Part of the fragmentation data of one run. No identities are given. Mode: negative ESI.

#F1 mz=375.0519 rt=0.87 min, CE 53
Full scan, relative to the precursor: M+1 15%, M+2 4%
# peak_mz, abundance
161.023, 1.00
375.051, 0.37
79.958, 0.22
121.011, 0.18
96.961, 0.13
95.953, 0.11
73.009, 0.07
141.018, 0.05
213.024, 0.04
286.954, 0.04
334.092, 0.04

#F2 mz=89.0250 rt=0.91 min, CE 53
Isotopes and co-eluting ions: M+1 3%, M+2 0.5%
# peak_mz, abundance
89.025, 1.00
71.014, 0.02
84.084, 0.02
71.249, 0.02
64.338, 0.02
71.228, 0.02
82.720, 0.01
58.540, 0.01

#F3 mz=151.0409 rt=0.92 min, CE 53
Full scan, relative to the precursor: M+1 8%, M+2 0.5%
# peak_mz, abundance
137.021, 1.00
109.026, 0.42
96.018, 0.36
93.031, 0.35
95.015, 0.21
108.023, 0.16
136.018, 0.14
92.028, 0.13
92.023, 0.06
83.010, 0.06
104.968, 0.05

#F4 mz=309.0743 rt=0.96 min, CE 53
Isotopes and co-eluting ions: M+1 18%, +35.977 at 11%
# peak_mz, abundance
96.961, 1.00
161.023, 0.58
79.958, 0.23
267.747, 0.17
98.939, 0.15

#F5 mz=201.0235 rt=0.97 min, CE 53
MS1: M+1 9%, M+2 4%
# peak_mz, abundance
122.071, 1.00
79.958, 0.39
107.047, 0.23
121.067, 0.10
106.044, 0.06

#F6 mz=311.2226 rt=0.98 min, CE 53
# peak_mz, abundance
183.013, 1.00
119.052, 0.59
79.958, 0.40
197.029, 0.14
311.221, 0.12
133.067, 0.06
184.021, 0.04
249.223, 0.04

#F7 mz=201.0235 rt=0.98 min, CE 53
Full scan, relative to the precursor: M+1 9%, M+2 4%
# peak_mz, abundance
121.067, 1.00
81.954, 0.33
106.043, 0.27
123.073, 0.08
81.962, 0.05
79.957, 0.04

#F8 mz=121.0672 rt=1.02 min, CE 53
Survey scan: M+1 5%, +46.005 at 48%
# peak_mz, abundance
121.067, 1.00
106.044, 0.28
108.023, 0.17
93.035, 0.17

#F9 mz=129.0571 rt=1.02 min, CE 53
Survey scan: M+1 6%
# peak_mz, abundance
129.057, 1.00
84.944, 0.06
85.030, 0.04
85.066, 0.04
57.034, 0.04
78.928, 0.03
67.905, 0.03
92.026, 0.03
83.051, 0.03

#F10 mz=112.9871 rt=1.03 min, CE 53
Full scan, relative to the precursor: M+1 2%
# peak_mz, abundance
68.996, 1.00
112.987, 0.05

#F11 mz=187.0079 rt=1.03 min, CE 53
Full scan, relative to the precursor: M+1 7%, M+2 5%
# peak_mz, abundance
107.051, 1.00
187.008, 0.26
79.958, 0.25
123.047, 0.04

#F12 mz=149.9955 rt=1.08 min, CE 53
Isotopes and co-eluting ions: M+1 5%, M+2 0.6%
# peak_mz, abundance
149.996, 1.00
106.006, 0.69
128.516, 0.25
51.253, 0.19
92.726, 0.19
140.514, 0.18
69.251, 0.18
107.252, 0.18
64.346, 0.18
83.003, 0.16
53.682, 0.15
62.361, 0.15
50.755, 0.15

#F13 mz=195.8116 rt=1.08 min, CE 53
# peak_mz, abundance
160.843, 1.00
195.811, 0.35
107.920, 0.06
138.278, 0.05
70.801, 0.05
83.511, 0.05

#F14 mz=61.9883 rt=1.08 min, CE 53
# peak_mz, abundance
61.988, 1.00

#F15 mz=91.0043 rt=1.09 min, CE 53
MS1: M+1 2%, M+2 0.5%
# peak_mz, abundance
67.083, 1.00
87.299, 0.91
74.538, 0.91
54.404, 0.90
52.253, 0.87
55.658, 0.82
54.562, 0.76

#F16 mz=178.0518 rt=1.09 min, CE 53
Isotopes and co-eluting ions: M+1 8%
# peak_mz, abundance
178.052, 1.00
134.062, 0.75
109.893, 0.29
87.881, 0.27
84.058, 0.27

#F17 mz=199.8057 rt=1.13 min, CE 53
# peak_mz, abundance
91.976, 1.00
194.089, 0.47
73.288, 0.45
181.968, 0.41

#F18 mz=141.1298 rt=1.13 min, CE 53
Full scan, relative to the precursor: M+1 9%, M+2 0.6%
# peak_mz, abundance
141.130, 1.00
85.066, 0.76
56.968, 0.31
125.099, 0.31
57.034, 0.27
56.905, 0.25
76.970, 0.24

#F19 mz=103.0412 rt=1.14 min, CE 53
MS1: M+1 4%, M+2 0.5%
# peak_mz, abundance
59.014, 1.00
73.030, 0.72
103.041, 0.51
94.931, 0.30

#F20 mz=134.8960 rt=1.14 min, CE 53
# peak_mz, abundance
134.896, 1.00
99.927, 0.47
67.063, 0.13
54.962, 0.12

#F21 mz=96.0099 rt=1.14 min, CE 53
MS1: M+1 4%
# peak_mz, abundance
68.014, 1.00
50.003, 0.47
96.010, 0.27
88.897, 0.12

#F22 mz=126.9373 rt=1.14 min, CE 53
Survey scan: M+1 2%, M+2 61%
# peak_mz, abundance
82.947, 1.00
91.973, 0.38
107.750, 0.25
81.840, 0.24
68.462, 0.24
55.974, 0.23
98.690, 0.23

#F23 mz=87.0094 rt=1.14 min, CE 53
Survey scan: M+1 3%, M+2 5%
# peak_mz, abundance
71.859, 1.00
54.352, 0.82

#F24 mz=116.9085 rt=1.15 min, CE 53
# peak_mz, abundance
99.927, 1.00
59.014, 0.27

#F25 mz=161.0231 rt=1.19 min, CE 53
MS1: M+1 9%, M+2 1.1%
# peak_mz, abundance
161.023, 1.00
73.009, 0.39
121.012, 0.25
157.207, 0.17
78.989, 0.16
144.160, 0.15

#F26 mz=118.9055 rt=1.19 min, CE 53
# peak_mz, abundance
93.298, 1.00
91.977, 0.95
69.511, 0.91
56.664, 0.73

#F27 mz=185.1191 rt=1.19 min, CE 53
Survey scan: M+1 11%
# peak_mz, abundance
142.133, 1.00
60.017, 0.27
85.067, 0.26
86.070, 0.26
114.101, 0.24
99.021, 0.22
58.954, 0.20
55.001, 0.18

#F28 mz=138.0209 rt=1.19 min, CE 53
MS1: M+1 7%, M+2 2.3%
# peak_mz, abundance
138.021, 1.00
108.023, 0.52
91.976, 0.14
82.028, 0.08
133.943, 0.07
85.016, 0.07

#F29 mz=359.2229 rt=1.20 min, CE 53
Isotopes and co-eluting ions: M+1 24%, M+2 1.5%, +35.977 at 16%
# peak_mz, abundance
359.223, 1.00
71.050, 0.31
91.975, 0.25
101.025, 0.23
252.091, 0.18
109.067, 0.15
82.921, 0.13

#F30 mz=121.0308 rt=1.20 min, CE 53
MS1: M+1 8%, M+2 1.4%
# peak_mz, abundance
121.031, 1.00
91.973, 0.07
91.019, 0.07
95.015, 0.06
58.900, 0.05

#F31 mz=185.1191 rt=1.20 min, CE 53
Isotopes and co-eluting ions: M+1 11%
# peak_mz, abundance
59.014, 1.00
91.975, 0.26
57.503, 0.22
73.271, 0.22
58.999, 0.21

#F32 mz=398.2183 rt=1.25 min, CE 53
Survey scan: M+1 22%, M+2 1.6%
# peak_mz, abundance
61.988, 1.00
237.259, 0.59
178.900, 0.56
75.933, 0.51

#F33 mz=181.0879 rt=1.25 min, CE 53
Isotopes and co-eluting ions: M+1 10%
# peak_mz, abundance
137.098, 1.00
181.088, 0.19
91.977, 0.10
91.972, 0.10
109.878, 0.06

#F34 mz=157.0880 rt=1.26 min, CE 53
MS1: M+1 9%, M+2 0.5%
# peak_mz, abundance
59.014, 1.00
91.974, 0.14
104.486, 0.12
93.386, 0.11
113.410, 0.11
90.620, 0.10
72.563, 0.10
80.570, 0.09
54.867, 0.09
59.450, 0.09

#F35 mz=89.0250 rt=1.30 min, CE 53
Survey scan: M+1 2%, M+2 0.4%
# peak_mz, abundance
89.025, 1.00
65.083, 0.03
57.672, 0.02

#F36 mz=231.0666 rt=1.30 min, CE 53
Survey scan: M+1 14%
# peak_mz, abundance
91.975, 1.00
187.077, 0.76
58.947, 0.48
60.948, 0.46

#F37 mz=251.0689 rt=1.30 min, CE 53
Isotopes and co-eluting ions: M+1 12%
# peak_mz, abundance
145.028, 1.00
189.018, 0.41
157.970, 0.18
191.225, 0.16
68.890, 0.14

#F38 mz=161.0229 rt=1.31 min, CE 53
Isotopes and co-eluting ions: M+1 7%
# peak_mz, abundance
74.012, 1.00
72.928, 0.82
91.973, 0.76
127.119, 0.73

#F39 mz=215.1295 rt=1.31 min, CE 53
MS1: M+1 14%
# peak_mz, abundance
78.919, 1.00
169.161, 0.85
215.130, 0.83
91.976, 0.65
134.105, 0.33
201.795, 0.31
86.980, 0.31
92.998, 0.28
164.064, 0.28

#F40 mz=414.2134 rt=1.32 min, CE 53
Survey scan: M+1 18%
# peak_mz, abundance
61.988, 1.00
91.973, 0.42
183.166, 0.30
92.050, 0.28
185.935, 0.27
91.977, 0.27
394.194, 0.27

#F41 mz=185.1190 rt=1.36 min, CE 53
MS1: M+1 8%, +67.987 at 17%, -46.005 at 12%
# peak_mz, abundance
167.109, 1.00
185.119, 0.77
139.114, 0.36
72.993, 0.35

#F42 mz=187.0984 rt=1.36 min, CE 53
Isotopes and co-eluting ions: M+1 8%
# peak_mz, abundance
125.098, 1.00
187.098, 0.75
143.051, 0.21
97.067, 0.16
123.083, 0.08
57.034, 0.05
141.130, 0.04

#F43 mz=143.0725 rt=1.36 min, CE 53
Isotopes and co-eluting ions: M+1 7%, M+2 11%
# peak_mz, abundance
143.073, 1.00
97.067, 0.10
91.975, 0.05
99.083, 0.03
91.989, 0.03

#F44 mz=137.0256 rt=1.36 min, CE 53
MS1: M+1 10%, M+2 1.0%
# peak_mz, abundance
93.035, 1.00
137.026, 0.16
65.040, 0.08

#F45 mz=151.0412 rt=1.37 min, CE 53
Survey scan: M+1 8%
# peak_mz, abundance
107.052, 1.00
151.041, 0.19
106.044, 0.04

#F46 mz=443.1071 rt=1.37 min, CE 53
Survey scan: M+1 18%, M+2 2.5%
# peak_mz, abundance
61.988, 1.00
91.975, 0.54
383.686, 0.31
119.062, 0.21
64.894, 0.20
51.898, 0.19

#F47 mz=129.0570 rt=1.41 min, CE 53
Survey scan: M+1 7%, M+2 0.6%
# peak_mz, abundance
129.057, 1.00
85.030, 0.05
114.996, 0.04
96.864, 0.04

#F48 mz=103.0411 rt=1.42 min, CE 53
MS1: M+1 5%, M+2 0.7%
# peak_mz, abundance
58.038, 1.00
57.034, 0.27

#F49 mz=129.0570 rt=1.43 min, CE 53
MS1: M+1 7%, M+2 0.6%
# peak_mz, abundance
124.473, 1.00
121.204, 0.89
89.922, 0.83
57.107, 0.79
70.299, 0.78
50.310, 0.73
55.368, 0.72
61.705, 0.70
63.627, 0.70

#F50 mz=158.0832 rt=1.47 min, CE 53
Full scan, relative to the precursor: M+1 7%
# peak_mz, abundance
74.025, 1.00
91.975, 0.82
140.073, 0.80
84.093, 0.61
53.039, 0.45

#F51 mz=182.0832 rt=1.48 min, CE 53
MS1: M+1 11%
# peak_mz, abundance
182.083, 1.00
138.093, 0.33
130.033, 0.07
79.989, 0.06
64.025, 0.05

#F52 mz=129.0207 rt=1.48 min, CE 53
# peak_mz, abundance
85.030, 1.00
129.021, 0.54
101.025, 0.31

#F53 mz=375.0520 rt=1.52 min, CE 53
# peak_mz, abundance
161.023, 1.00
375.053, 0.58
199.196, 0.26
95.953, 0.25
180.041, 0.24

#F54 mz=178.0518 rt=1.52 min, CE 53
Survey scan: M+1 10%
# peak_mz, abundance
134.063, 1.00
178.052, 0.89
132.047, 0.06

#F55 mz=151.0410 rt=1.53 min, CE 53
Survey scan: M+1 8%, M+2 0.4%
# peak_mz, abundance
137.021, 1.00
109.026, 0.40
93.031, 0.38
96.018, 0.37
95.015, 0.20
108.023, 0.16
136.018, 0.15
92.028, 0.09
92.022, 0.07
124.013, 0.06

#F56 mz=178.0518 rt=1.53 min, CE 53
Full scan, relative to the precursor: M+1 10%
# peak_mz, abundance
135.066, 1.00
134.062, 0.13
133.050, 0.08

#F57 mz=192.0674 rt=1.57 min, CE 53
# peak_mz, abundance
110.034, 1.00
74.025, 0.17
109.027, 0.15
81.954, 0.09
112.038, 0.08
91.975, 0.06
107.086, 0.05

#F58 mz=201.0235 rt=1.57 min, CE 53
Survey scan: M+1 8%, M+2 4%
# peak_mz, abundance
121.067, 1.00
201.024, 0.50
79.958, 0.37
106.044, 0.24

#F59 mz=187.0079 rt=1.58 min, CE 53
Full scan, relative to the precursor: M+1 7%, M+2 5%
# peak_mz, abundance
107.052, 1.00
187.008, 0.28
79.958, 0.24
115.022, 0.07

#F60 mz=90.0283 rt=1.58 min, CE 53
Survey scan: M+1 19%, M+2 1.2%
# peak_mz, abundance
90.028, 1.00
72.017, 0.03
88.013, 0.01

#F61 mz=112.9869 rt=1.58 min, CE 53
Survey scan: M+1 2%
# peak_mz, abundance
68.996, 1.00
112.987, 0.04

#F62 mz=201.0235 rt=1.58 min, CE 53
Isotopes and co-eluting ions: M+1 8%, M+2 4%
# peak_mz, abundance
122.071, 1.00
79.958, 0.42
107.047, 0.22
121.067, 0.10
106.044, 0.05

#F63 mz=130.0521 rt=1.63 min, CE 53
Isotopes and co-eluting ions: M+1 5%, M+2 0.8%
# peak_mz, abundance
74.025, 1.00
88.041, 0.49
130.052, 0.21
58.030, 0.21
86.062, 0.08

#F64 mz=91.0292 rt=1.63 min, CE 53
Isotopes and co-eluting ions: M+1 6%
# peak_mz, abundance
91.029, 1.00
73.018, 0.02
88.001, 0.01
50.017, 0.01

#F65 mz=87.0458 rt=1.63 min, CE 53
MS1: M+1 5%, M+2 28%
# peak_mz, abundance
87.046, 1.00
69.035, 0.11
61.048, 0.01

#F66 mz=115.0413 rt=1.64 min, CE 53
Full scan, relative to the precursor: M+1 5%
# peak_mz, abundance
115.041, 1.00
94.541, 0.15
106.875, 0.15
64.761, 0.13
52.210, 0.13

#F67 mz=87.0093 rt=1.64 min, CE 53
# peak_mz, abundance
69.035, 1.00
87.009, 0.94
74.933, 0.09

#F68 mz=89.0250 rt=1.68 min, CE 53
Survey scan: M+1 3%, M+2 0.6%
# peak_mz, abundance
89.025, 1.00
71.014, 0.03
87.009, 0.02

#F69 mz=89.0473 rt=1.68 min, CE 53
# peak_mz, abundance
71.014, 1.00
87.009, 0.68

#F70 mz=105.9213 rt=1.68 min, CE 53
# peak_mz, abundance
105.921, 1.00
98.231, 0.01
73.212, 0.01
59.572, 0.01
57.983, 0.01

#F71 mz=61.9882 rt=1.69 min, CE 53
# peak_mz, abundance
61.988, 1.00

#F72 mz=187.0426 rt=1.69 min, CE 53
# peak_mz, abundance
115.022, 1.00
187.043, 0.66
107.052, 0.41
79.958, 0.10
91.976, 0.04

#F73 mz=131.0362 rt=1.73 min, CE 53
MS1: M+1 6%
# peak_mz, abundance
72.318, 1.00
84.219, 0.97
89.108, 0.87
53.621, 0.64

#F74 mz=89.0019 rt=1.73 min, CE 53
# peak_mz, abundance
71.014, 1.00
87.009, 0.61

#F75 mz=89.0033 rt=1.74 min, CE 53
# peak_mz, abundance
71.014, 1.00
87.009, 0.66

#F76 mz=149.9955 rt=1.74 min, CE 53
# peak_mz, abundance
149.995, 1.00
91.978, 0.60
63.031, 0.56
57.954, 0.41

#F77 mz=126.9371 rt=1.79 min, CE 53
# peak_mz, abundance
91.974, 1.00
82.947, 0.82
57.396, 0.49
61.637, 0.48
51.501, 0.43

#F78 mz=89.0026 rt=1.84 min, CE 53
# peak_mz, abundance
71.014, 1.00
87.009, 0.59

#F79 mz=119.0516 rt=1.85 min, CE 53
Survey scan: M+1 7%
# peak_mz, abundance
119.052, 1.00
91.973, 0.11
91.977, 0.09
105.862, 0.08

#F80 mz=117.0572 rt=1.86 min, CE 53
# peak_mz, abundance
117.057, 1.00
71.050, 0.86
99.927, 0.78
59.014, 0.66
73.030, 0.37
67.899, 0.22

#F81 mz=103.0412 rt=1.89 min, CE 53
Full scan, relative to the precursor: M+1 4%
# peak_mz, abundance
103.041, 1.00
57.034, 0.86
59.014, 0.57
73.030, 0.30
70.967, 0.05

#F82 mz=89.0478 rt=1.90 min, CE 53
# peak_mz, abundance
71.014, 1.00
87.009, 0.75

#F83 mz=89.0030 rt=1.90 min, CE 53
# peak_mz, abundance
71.014, 1.00
87.009, 0.69

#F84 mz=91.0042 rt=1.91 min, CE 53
# peak_mz, abundance
69.683, 1.00

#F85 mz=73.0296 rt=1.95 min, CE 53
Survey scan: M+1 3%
# peak_mz, abundance
73.030, 1.00
55.019, 0.19

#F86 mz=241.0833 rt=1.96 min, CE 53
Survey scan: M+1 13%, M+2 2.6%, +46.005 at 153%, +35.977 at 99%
# peak_mz, abundance
241.084, 1.00
161.023, 0.13
50.061, 0.11
119.052, 0.11
85.875, 0.09

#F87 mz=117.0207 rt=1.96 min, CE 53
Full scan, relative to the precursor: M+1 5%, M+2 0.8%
# peak_mz, abundance
74.033, 1.00
73.030, 0.36
91.976, 0.34
56.022, 0.20
107.901, 0.10
68.037, 0.09
53.892, 0.08

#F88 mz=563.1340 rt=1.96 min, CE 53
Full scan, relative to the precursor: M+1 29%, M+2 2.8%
# peak_mz, abundance
119.051, 1.00
79.958, 0.91
121.031, 0.91
153.034, 0.86
283.991, 0.72
91.973, 0.68
359.928, 0.67
275.194, 0.64
59.051, 0.62

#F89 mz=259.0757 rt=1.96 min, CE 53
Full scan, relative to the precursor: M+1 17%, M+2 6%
# peak_mz, abundance
89.007, 1.00
130.034, 0.41
66.035, 0.40
259.075, 0.39

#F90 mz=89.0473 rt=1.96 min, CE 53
# peak_mz, abundance
71.014, 1.00
87.009, 0.62

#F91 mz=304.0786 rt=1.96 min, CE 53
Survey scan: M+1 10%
# peak_mz, abundance
61.988, 1.00
91.974, 0.31
79.958, 0.30
264.225, 0.17
86.867, 0.13

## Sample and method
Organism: Rattus norvegicus
Instrument: Thermo Q Exactive Orbitrap
Preparation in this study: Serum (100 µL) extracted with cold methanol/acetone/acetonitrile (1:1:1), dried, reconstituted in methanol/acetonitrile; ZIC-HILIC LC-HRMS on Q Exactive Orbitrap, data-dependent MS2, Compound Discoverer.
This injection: dose: 15 mg/kg/day; time: 3 weeks treatment; health: chronic social isolation (depression model); material: serum; treatment: fluoxetine
Title: Potential serum metabolite markers and predictive features of depressive-like behavior and effective fluoxetine treatment in chronically socially isolated rats
Accession: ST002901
